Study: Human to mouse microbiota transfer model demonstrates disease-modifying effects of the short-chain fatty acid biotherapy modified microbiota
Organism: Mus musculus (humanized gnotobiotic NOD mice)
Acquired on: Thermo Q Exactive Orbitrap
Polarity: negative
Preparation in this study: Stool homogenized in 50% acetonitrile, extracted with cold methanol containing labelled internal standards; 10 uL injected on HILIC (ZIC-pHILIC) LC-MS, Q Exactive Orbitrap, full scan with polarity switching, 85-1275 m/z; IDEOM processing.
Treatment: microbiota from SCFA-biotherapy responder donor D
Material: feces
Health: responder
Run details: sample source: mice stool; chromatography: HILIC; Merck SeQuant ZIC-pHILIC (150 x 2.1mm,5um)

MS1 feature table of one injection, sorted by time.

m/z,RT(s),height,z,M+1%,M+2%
493.0976,591,7.5e5,-,-,-
216.0335,592,1.4e6,-,-,-
293.1433,592,3.4e5,-,-,-
167.0019,592,3.3e5,-,-,-
469.0759,592,4.1e5,-,-,-
408.1400,592,4.0e5,-,-,-
233.0123,592,3.6e5,-,-,-
164.0473,592,3.6e5,-,-,-
485.1770,592,3.1e5,-,-,-
265.0441,593,2.2e6,1,13,-
361.1136,593,1.2e6,1,19,-
290.1244,593,8.8e5,-,-,-
305.0364,593,6.9e5,-,-,-
137.0243,593,2.9e5,-,-,-
240.0876,594,1.4e6,-,-,-
251.1031,594,1.3e6,1,15,-
303.1573,594,1.0e6,-,-,-
230.1141,594,7.5e5,-,-,-
183.1024,594,5.7e5,-,-,-
569.1079,594,5.2e5,-,-,-
146.0457,594,5.0e5,-,-,-
215.1035,594,4.5e5,-,-,-
334.1143,594,4.3e5,-,-,-
194.0455,594,3.2e5,-,-,-
243.0509,594,3.1e5,-,-,-
259.1184,595,1.8e6,-,-,-
310.0959,595,1.7e6,-,-,-
327.0718,595,1.6e6,-,-,-
268.0942,595,1.2e6,-,-,-
123.0450,595,8.3e5,-,-,-
147.0450,595,8.1e5,-,-,-
227.0673,595,7.1e5,-,-,-
184.0726,595,7.0e5,-,-,-
569.1128,595,4.7e5,-,-,-
204.0648,595,4.2e5,-,-,-
248.0584,595,4.0e5,-,-,-
228.0511,595,3.6e5,-,-,-
281.0353,595,3.4e5,-,-,-
174.0987,597,2.5e6,-,-,-
235.0821,597,1.4e6,-,-,-
